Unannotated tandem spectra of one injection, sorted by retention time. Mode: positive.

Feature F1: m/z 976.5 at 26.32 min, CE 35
[(481.3 0.369);(517.3 0.145);(524.2 0.236);(723.5 0.127);(741.4 0.328);(782.6 0.157);(805.8 0.200);(831.4 0.318);(838.1 1.000);(851.2 0.295);(904.8 0.062);(921.8 0.170);(922.4 0.132);(960.6 0.674)]

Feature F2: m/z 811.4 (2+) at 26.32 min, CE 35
[(666.5 0.135);(680.2 0.430);(680.9 0.132);(722.9 0.133);(736.9 1.000);(737.9 0.066);(788.5 0.195);(793.8 0.063);(1065.5 0.045);(1066.5 0.105);(1164.7 0.075);(1165.5 0.126);(1166.5 0.046);(1222.6 0.053)]

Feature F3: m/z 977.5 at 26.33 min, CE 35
[(516.0 0.111);(583.4 0.183);(720.8 0.284);(784.3 0.249);(789.6 0.401);(801.3 0.368);(815.0 0.068);(940.6 0.742);(944.6 0.576);(945.3 0.145);(951.3 0.976);(953.0 1.000)]

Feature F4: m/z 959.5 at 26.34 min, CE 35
[(338.7 0.401);(534.1 0.672);(797.5 0.440);(839.4 1.000);(898.7 0.099);(941.2 0.109)]

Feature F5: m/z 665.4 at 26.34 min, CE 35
[(421.3 0.350);(430.4 0.364);(453.4 0.495);(471.1 0.324);(476.8 0.323);(524.8 1.000);(574.6 0.450);(577.1 0.343);(615.5 0.251);(628.6 0.304);(636.8 0.294);(647.2 0.284);(649.1 0.250);(650.3 0.496)]

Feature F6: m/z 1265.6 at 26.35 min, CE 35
[(997.5 0.606);(1063.3 1.000)]

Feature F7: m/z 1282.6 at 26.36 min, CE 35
[(947.0 0.055);(1014.6 0.162);(1119.9 0.111);(1231.0 1.000);(1232.3 0.240);(1235.7 0.120);(1263.9 0.319)]

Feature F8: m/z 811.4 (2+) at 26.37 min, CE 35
[(665.8 0.063);(666.5 0.103);(680.2 0.565);(681.0 0.109);(722.7 0.130);(736.6 1.000);(737.4 0.216);(788.4 0.134);(793.2 0.075);(1065.6 0.055);(1066.5 0.069);(1164.5 0.126);(1165.5 0.165);(1222.6 0.063)]

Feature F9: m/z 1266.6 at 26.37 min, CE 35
[(1219.8 1.000);(1251.6 0.282)]

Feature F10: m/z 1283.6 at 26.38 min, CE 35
[(423.2 0.608);(579.1 0.279);(1015.5 0.184);(1121.7 0.150);(1201.3 1.000)]

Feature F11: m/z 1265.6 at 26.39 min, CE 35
[(1057.6 1.000)]

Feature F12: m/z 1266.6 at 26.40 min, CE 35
[(990.1 1.000)]

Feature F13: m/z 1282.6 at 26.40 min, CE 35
[(381.2 0.513);(627.6 1.000);(947.3 0.545)]

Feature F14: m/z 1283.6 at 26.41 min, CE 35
[(1251.6 1.000)]

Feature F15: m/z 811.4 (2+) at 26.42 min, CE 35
[(666.5 0.158);(680.2 0.492);(680.9 0.207);(723.0 0.146);(727.8 0.046);(736.8 1.000);(737.5 0.279);(788.3 0.158);(789.0 0.066);(793.5 0.102);(1066.5 0.079);(1164.5 0.079);(1165.5 0.149);(1222.6 0.079)]

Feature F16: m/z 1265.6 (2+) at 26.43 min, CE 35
[(1488.5 1.000)]

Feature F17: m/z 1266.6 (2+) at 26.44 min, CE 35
[(794.1 0.171);(1207.7 0.228);(1429.6 0.902);(1633.2 0.383);(1659.2 1.000)]

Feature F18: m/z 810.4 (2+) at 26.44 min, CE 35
[(666.2 0.159);(680.2 0.555);(680.9 0.120);(722.5 0.062);(723.1 0.084);(736.7 1.000);(737.4 0.201);(787.9 0.057);(788.7 0.179);(793.5 0.117);(1164.5 0.115);(1165.5 0.147);(1221.6 0.053);(1222.6 0.076)]

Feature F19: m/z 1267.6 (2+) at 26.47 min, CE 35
[(1150.8 0.480);(1595.7 1.000)]

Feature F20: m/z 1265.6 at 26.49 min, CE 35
[(683.8 0.693);(1241.5 0.898);(1245.5 0.543);(1247.0 1.000)]

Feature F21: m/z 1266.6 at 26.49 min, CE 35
[(604.4 0.063);(610.5 0.109);(1129.6 1.000);(1243.1 0.564)]

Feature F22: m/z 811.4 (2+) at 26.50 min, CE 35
[(666.3 0.164);(680.2 0.512);(681.0 0.130);(722.8 0.116);(728.3 0.054);(736.7 1.000);(737.5 0.263);(788.4 0.267);(793.3 0.078);(1065.5 0.053);(1066.5 0.069);(1164.5 0.112);(1165.5 0.176);(1222.5 0.081)]

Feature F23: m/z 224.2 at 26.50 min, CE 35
[(178.2 0.010);(207.1 1.000);(208.1 0.068)]

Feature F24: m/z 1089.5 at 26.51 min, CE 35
[(358.3 0.295);(408.4 0.512);(451.3 0.321);(470.0 0.432);(554.3 0.345);(572.3 0.718);(646.7 0.301);(717.7 0.416);(735.3 0.940);(803.5 0.479);(851.1 1.000);(909.3 0.493);(927.5 0.754);(991.2 0.273)]

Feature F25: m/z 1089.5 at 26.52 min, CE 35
[(435.6 0.341);(483.2 0.191);(483.9 0.209);(556.4 0.173);(716.8 0.311);(735.4 1.000);(736.4 0.271);(752.7 0.281);(850.4 0.332);(909.0 0.212);(927.3 0.929);(1003.2 0.242);(1010.2 0.972);(1067.2 0.282)]

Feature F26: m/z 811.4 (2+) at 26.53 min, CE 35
[(666.5 0.180);(680.2 0.683);(681.0 0.181);(722.8 0.177);(736.7 1.000);(737.4 0.352);(788.5 0.235);(793.6 0.122);(1065.4 0.062);(1066.4 0.088);(1164.6 0.121);(1165.5 0.185);(1166.6 0.073);(1222.6 0.086)]

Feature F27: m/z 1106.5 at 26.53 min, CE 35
[(944.0 1.000);(1062.9 0.476);(1078.6 0.234)]

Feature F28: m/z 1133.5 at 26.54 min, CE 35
[(513.5 0.122);(665.2 0.201);(971.3 0.100);(995.0 1.000);(1033.6 0.250);(1099.4 0.134)]

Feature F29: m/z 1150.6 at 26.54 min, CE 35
[(622.4 0.112);(696.4 0.175);(937.0 1.000);(974.2 0.169);(979.2 0.806);(1045.6 0.132)]

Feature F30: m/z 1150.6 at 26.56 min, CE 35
[(851.5 0.416);(988.6 0.889);(1008.9 0.154);(1010.6 0.148);(1029.8 0.222);(1033.5 0.088);(1065.1 0.180);(1109.7 1.000);(1134.6 0.286)]

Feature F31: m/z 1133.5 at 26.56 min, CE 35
[(643.9 1.000);(874.7 0.547);(921.3 0.914);(1075.2 0.859);(1077.4 0.392);(1116.1 0.249);(1118.9 0.330)]

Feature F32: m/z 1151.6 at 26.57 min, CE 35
[(969.6 1.000);(1002.2 0.164)]

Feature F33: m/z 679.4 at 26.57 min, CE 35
[(401.2 0.070);(457.2 0.051);(464.3 0.118);(490.1 0.133);(502.9 0.051);(507.9 0.081);(522.1 0.160);(526.4 0.088);(603.2 0.082);(629.2 0.088);(633.5 0.086);(635.2 0.066);(647.3 1.000);(661.1 0.214)]

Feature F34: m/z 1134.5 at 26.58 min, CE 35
[(740.3 0.185);(862.3 0.590);(1051.0 1.000);(1105.6 0.640);(1118.1 0.667)]

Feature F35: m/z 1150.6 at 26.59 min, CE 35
[(457.3 0.154);(716.8 0.087);(909.0 0.244);(988.2 0.198);(992.8 0.256);(1055.2 1.000);(1114.6 0.371);(1131.8 0.227);(1132.7 0.448)]

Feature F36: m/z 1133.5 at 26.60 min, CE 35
[(585.2 0.333);(639.2 0.372);(658.8 0.335);(661.4 0.194);(776.5 0.238);(884.7 0.296);(1011.3 1.000);(1089.4 0.917);(1115.6 0.715)]

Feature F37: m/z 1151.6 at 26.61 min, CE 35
[(399.6 0.327);(419.2 0.156);(759.5 0.437);(808.9 0.379);(832.0 0.706);(974.8 1.000);(1021.6 0.261);(1045.6 0.944);(1094.2 0.289)]

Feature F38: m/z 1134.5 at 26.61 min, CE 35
[(456.0 0.127);(549.2 0.053);(551.2 0.263);(584.4 0.114);(608.3 0.034);(811.5 0.064);(880.9 1.000);(942.9 0.144);(945.1 0.312);(1071.3 0.453);(1075.4 0.118);(1084.6 0.160);(1107.1 0.888);(1116.6 0.307)]

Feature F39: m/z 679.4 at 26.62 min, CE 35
[(464.2 0.223);(490.2 0.254);(508.0 0.186);(522.1 0.336);(524.3 0.136);(547.3 0.126);(603.2 0.128);(611.3 0.138);(629.2 0.169);(633.4 0.223);(635.4 0.125);(643.2 0.247);(647.3 1.000);(660.8 0.268)]

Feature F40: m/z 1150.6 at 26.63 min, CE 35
[(466.3 0.255);(480.4 0.106);(510.3 0.046);(612.6 0.152);(636.0 0.120);(637.5 0.390);(858.2 0.490);(1039.4 0.064);(1107.3 0.718);(1111.8 0.106);(1114.3 0.186);(1132.2 0.330);(1134.2 1.000)]

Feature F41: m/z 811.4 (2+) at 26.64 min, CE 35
[(666.6 0.132);(680.2 0.536);(680.9 0.176);(722.9 0.189);(736.7 1.000);(737.4 0.267);(788.3 0.138);(789.0 0.100);(793.6 0.149);(1066.5 0.079);(1164.5 0.102);(1165.5 0.205);(1166.5 0.054);(1222.6 0.087)]

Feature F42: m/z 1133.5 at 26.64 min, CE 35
[(383.2 0.133);(438.5 0.059);(723.2 0.118);(958.2 0.108);(971.3 1.000);(972.0 0.155);(976.0 0.083);(1018.9 0.509);(1065.0 0.249);(1071.4 0.140);(1099.0 0.216);(1099.8 0.211);(1105.6 0.236);(1107.2 0.036)]

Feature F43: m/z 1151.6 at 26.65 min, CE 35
[(329.4 1.000);(381.2 0.286);(781.9 0.370);(934.5 0.395);(1014.1 0.078);(1065.4 0.142)]

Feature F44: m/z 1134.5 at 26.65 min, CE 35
[(398.1 0.260);(411.1 0.449);(595.2 0.576);(612.9 1.000);(614.2 0.165);(615.4 0.139);(680.0 0.342);(824.7 0.755);(905.3 0.250);(906.8 0.127);(954.6 0.386);(1037.8 0.685);(1106.3 0.534)]

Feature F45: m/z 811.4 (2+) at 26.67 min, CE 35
[(666.5 0.147);(680.2 0.561);(681.0 0.113);(723.0 0.125);(736.8 1.000);(737.4 0.305);(788.4 0.214);(793.6 0.080);(1065.4 0.046);(1066.4 0.075);(1164.5 0.090);(1165.5 0.177);(1166.6 0.049);(1222.5 0.083)]

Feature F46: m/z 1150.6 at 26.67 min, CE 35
[(582.3 0.958);(682.5 0.844);(811.4 0.908);(947.2 0.477);(988.1 0.488);(1030.5 0.429);(1055.5 0.736);(1065.1 0.387);(1075.9 0.895);(1083.9 1.000);(1093.2 0.597);(1099.1 0.767);(1105.1 0.777);(1132.6 0.558)]

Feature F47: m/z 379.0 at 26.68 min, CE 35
[(310.0 0.302);(311.0 1.000)]

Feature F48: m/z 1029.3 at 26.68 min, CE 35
[(988.7 0.261);(990.0 0.407);(993.3 0.536);(995.6 0.975);(998.4 0.415);(1001.1 1.000);(1002.4 0.566);(1005.3 0.611);(1008.0 0.542);(1010.4 0.436);(1012.4 0.266);(1015.6 0.298)]

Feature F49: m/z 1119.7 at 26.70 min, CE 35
[(556.5 0.392);(718.9 0.179);(737.7 0.288);(763.4 0.177);(790.1 0.339);(797.2 0.571);(947.6 0.141);(957.5 0.125);(988.1 1.000);(1040.3 0.437);(1055.7 0.660);(1063.1 0.458);(1066.2 0.406)]

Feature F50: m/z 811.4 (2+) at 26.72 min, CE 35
[(666.4 0.170);(680.3 0.499);(681.0 0.179);(723.0 0.159);(727.7 0.047);(736.7 1.000);(737.4 0.403);(788.5 0.206);(793.6 0.084);(1066.4 0.075);(1164.5 0.065);(1165.5 0.198);(1166.5 0.080);(1222.5 0.099)]

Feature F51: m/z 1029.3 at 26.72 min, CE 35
[(965.8 0.362);(983.1 0.319);(990.5 0.974);(995.1 0.453);(995.9 1.000);(998.0 0.257);(1000.2 0.378);(1000.9 0.616);(1001.5 0.323);(1003.2 0.319);(1004.9 0.892);(1007.2 0.459);(1008.0 0.770);(1010.5 0.614)]

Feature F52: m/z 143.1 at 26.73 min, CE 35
[(83.2 0.020);(97.3 0.049);(101.4 0.022);(102.3 0.058);(107.3 0.014);(113.2 0.012);(115.2 0.018);(122.3 0.188);(125.2 1.000);(131.2 0.029);(134.0 0.034)]

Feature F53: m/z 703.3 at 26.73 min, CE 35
[(298.2 0.168);(452.2 0.345);(483.2 0.077);(498.3 0.156);(526.2 0.160);(527.2 0.463);(549.2 0.840);(564.0 0.378);(571.1 0.330);(614.1 0.077);(637.2 1.000);(680.1 0.158);(681.1 0.396);(685.2 0.086)]

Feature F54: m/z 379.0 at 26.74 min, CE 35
[(310.0 0.271);(311.0 1.000)]

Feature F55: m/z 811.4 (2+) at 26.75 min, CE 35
[(666.3 0.072);(680.2 0.377);(681.0 0.155);(722.8 0.086);(728.0 0.061);(736.9 1.000);(738.0 0.050);(788.2 0.119);(788.9 0.067);(793.6 0.072);(1066.6 0.061);(1164.8 0.083);(1165.6 0.138);(1222.5 0.064)]

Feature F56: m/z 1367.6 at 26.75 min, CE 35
[(829.4 0.263);(962.2 0.340);(1112.4 0.762);(1161.1 0.703);(1348.9 1.000)]

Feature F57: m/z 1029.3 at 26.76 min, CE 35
[(962.6 0.261);(974.9 0.314);(984.6 0.412);(987.3 0.303);(990.2 0.668);(994.1 0.399);(996.0 0.726);(1001.8 1.000);(1003.1 0.696);(1005.4 0.338);(1007.9 0.782);(1010.3 0.840);(1011.3 0.320);(1012.7 0.381)]

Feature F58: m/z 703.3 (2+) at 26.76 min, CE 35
[(298.0 0.204);(425.2 0.153);(452.1 0.409);(483.1 0.138);(498.3 0.223);(526.1 0.148);(527.3 0.405);(549.2 0.823);(564.2 0.674);(571.1 0.327);(637.3 1.000);(849.3 0.347);(1127.1 0.249);(1273.1 0.351)]

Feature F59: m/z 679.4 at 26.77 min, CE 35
[(401.2 0.154);(457.2 0.176);(464.2 0.308);(467.3 0.150);(469.8 0.184);(489.9 0.141);(522.2 0.383);(611.1 0.395);(633.2 0.311);(646.7 0.391);(647.3 1.000);(661.1 0.271);(662.2 0.266);(665.9 0.145)]

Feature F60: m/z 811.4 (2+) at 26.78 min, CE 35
[(666.2 0.149);(666.9 0.045);(680.2 0.520);(681.0 0.125);(722.7 0.106);(736.4 0.213);(737.0 1.000);(737.9 0.045);(788.4 0.184);(793.7 0.103);(1066.4 0.061);(1164.5 0.085);(1165.5 0.174);(1222.6 0.083)]

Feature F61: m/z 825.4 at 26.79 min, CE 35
[(424.6 0.237);(538.0 0.303);(553.5 0.308);(643.3 0.196);(649.4 0.361);(664.4 0.221);(690.7 0.255);(694.8 0.267);(773.4 0.223);(784.8 0.371);(791.4 0.359);(793.3 0.300);(800.3 1.000);(808.2 0.418)]

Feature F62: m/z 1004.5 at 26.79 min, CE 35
[(562.5 0.380);(737.3 0.224);(764.4 0.128);(770.8 0.552);(886.0 0.121);(918.5 0.198);(936.4 0.722);(945.3 1.000);(946.4 0.946);(954.1 0.973);(972.7 0.149);(975.0 0.222);(976.6 0.149);(986.6 0.280)]

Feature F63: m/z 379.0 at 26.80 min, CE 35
[(310.0 0.316);(311.0 1.000)]

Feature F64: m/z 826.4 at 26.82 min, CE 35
[(472.3 0.319);(694.6 0.238);(696.1 0.646);(731.7 0.328);(752.7 0.691);(762.3 0.263);(785.4 0.466);(795.0 0.227);(803.6 0.336);(804.5 0.554);(807.9 0.352);(808.7 0.337);(810.8 0.437);(814.3 1.000)]

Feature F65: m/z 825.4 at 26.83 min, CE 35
[(275.4 0.269);(352.6 0.156);(421.4 0.227);(423.1 0.199);(470.9 0.274);(613.3 0.142);(631.2 0.155);(645.0 1.000);(647.8 0.201);(749.2 0.645);(750.6 0.193);(765.3 0.185);(790.6 0.189);(802.8 0.285)]

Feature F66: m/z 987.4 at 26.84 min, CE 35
[(535.8 0.160);(576.5 0.338);(678.1 0.180);(732.4 0.128);(783.3 0.192);(811.2 0.201);(823.1 0.188);(853.2 0.347);(863.9 0.377);(909.5 0.214);(916.2 0.343);(943.3 0.445);(953.5 1.000);(959.4 0.210)]

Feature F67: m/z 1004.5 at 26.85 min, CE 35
[(435.1 0.262);(510.2 0.129);(536.3 0.329);(579.3 0.095);(731.1 0.376);(815.7 0.127);(889.5 0.156);(901.8 0.342);(919.3 0.279);(941.8 0.392);(942.9 0.264);(964.7 0.303);(968.0 1.000);(974.3 0.739)]

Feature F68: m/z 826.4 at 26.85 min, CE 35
[(437.2 0.416);(478.4 0.341);(686.5 0.602);(695.3 0.445);(696.3 0.522);(735.5 0.521);(737.8 0.329);(743.4 0.439);(744.4 0.691);(752.6 1.000);(789.5 0.750);(794.5 0.324);(804.1 0.858);(808.3 0.338)]

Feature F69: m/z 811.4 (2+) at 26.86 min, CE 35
[(666.3 0.277);(680.3 0.634);(681.0 0.188);(722.8 0.161);(728.1 0.070);(736.8 1.000);(737.5 0.381);(788.3 0.187);(789.0 0.096);(793.8 0.125);(1066.4 0.080);(1164.5 0.082);(1165.5 0.178);(1222.6 0.088)]

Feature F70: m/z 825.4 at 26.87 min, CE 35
[(435.4 0.302);(495.5 0.255);(716.9 0.394);(720.0 0.231);(721.1 0.305);(739.3 0.354);(750.7 0.361);(764.2 1.000);(778.9 0.650);(783.4 0.529);(793.3 0.653);(797.9 0.236);(802.3 0.290);(807.3 0.773)]

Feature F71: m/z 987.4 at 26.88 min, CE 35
[(481.4 0.503);(514.6 0.485);(549.3 0.296);(591.4 0.831);(657.2 0.487);(659.1 0.922);(791.4 0.500);(830.9 0.742);(882.6 0.290);(892.3 0.523);(921.1 1.000);(958.3 0.318);(959.6 0.315);(969.5 0.387)]

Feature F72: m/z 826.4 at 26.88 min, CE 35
[(553.3 0.232);(614.1 0.227);(673.0 0.311);(680.5 0.331);(688.0 0.580);(696.0 1.000);(744.6 0.236);(752.5 0.199);(780.4 0.590);(785.5 0.534);(794.4 0.466);(795.0 0.448);(808.8 0.789);(809.6 0.302)]

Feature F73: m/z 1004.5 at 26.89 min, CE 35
[(425.1 0.165);(435.4 0.403);(618.5 0.194);(627.4 0.208);(667.1 0.245);(704.9 0.138);(761.2 0.165);(789.1 0.186);(905.6 0.447);(921.1 0.263);(930.1 0.483);(949.3 0.192);(957.1 0.333);(970.2 1.000)]

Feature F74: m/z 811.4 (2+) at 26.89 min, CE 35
[(666.5 0.164);(680.1 0.502);(680.9 0.155);(722.7 0.145);(728.0 0.068);(736.8 1.000);(737.4 0.267);(788.3 0.174);(789.1 0.097);(793.6 0.131);(1066.5 0.081);(1164.4 0.095);(1165.5 0.202);(1222.5 0.099)]

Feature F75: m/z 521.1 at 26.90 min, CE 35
[(345.1 1.000)]

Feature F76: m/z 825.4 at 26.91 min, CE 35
[(449.3 0.108);(481.5 0.099);(631.2 0.145);(644.6 0.191);(645.4 0.181);(681.1 0.096);(694.8 0.123);(700.3 0.160);(747.2 0.129);(749.1 0.094);(784.4 0.165);(792.8 0.117);(794.1 0.146);(813.0 1.000)]

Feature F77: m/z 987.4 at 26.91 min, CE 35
[(393.1 0.018);(517.0 0.081);(533.0 0.066);(657.4 0.014);(786.9 0.144);(815.7 0.059);(831.1 0.123);(877.4 0.090);(927.4 0.353);(950.8 0.040);(951.6 1.000);(969.7 0.043)]

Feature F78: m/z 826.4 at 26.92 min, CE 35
[(506.2 0.211);(610.2 0.257);(628.1 0.219);(629.0 0.216);(687.9 0.224);(735.4 0.652);(744.6 0.778);(752.4 1.000);(783.7 0.244);(785.1 0.544);(794.4 0.216);(804.2 0.617);(808.2 0.699);(809.0 0.316)]

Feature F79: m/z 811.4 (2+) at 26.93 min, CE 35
[(666.2 0.188);(679.8 0.143);(680.5 0.667);(722.7 0.129);(723.6 0.064);(736.8 1.000);(737.4 0.287);(788.5 0.233);(793.3 0.060);(794.0 0.082);(1066.5 0.085);(1164.5 0.075);(1165.4 0.264);(1222.6 0.089)]

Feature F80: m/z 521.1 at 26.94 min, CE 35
[(345.1 1.000)]

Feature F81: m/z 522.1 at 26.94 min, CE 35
[(345.1 0.811);(346.1 1.000)]

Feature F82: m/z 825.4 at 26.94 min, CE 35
[(302.2 0.368);(627.1 0.591);(631.4 0.385);(646.8 0.308);(655.9 0.315);(694.4 0.396);(751.3 0.834);(751.9 0.592);(763.4 0.470);(771.0 0.407);(786.2 0.693);(798.1 1.000);(807.4 0.435);(808.3 0.393)]

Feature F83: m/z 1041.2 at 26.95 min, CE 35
[(495.3 0.307);(566.1 0.594);(661.7 0.184);(753.4 0.378);(793.2 0.136);(801.9 0.159);(808.7 0.189);(865.5 0.932);(879.4 0.275);(916.1 0.766);(936.6 0.991);(979.3 0.389);(987.9 1.000);(1022.3 0.188)]

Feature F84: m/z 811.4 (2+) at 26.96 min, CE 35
[(666.3 0.166);(680.4 0.710);(723.0 0.139);(728.1 0.061);(736.3 0.177);(737.0 1.000);(737.9 0.067);(788.4 0.207);(794.0 0.100);(1065.6 0.055);(1066.5 0.072);(1164.5 0.091);(1165.5 0.173);(1222.5 0.066)]

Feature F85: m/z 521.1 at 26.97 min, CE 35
[(345.1 1.000)]

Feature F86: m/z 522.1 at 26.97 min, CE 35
[(345.2 0.695);(346.1 1.000)]

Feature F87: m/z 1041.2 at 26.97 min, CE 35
[(705.5 0.419);(958.2 0.425);(978.8 1.000)]

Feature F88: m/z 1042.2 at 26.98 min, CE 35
[(348.5 0.072);(468.2 0.171);(549.5 0.072);(614.3 0.056);(642.9 0.115);(662.4 0.102);(678.5 0.166);(688.2 0.163);(705.4 0.153);(831.6 0.209);(951.3 0.211);(963.4 0.410);(985.5 0.078);(1017.1 1.000)]

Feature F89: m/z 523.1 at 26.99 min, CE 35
[(345.1 0.471);(346.1 0.444);(347.1 1.000)]

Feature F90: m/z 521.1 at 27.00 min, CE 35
[(345.0 1.000)]

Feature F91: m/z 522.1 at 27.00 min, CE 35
[(345.1 0.464);(346.0 1.000)]

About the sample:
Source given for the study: Spinacia oleracea
MS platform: LTQ-FT (Thermo Fisher Scientific)
Run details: organism: Spinacia oleracea; cultivar: Nihon; tissue: leaf
Title: Comparison of leaf metabolites among spinach varieties
Accession: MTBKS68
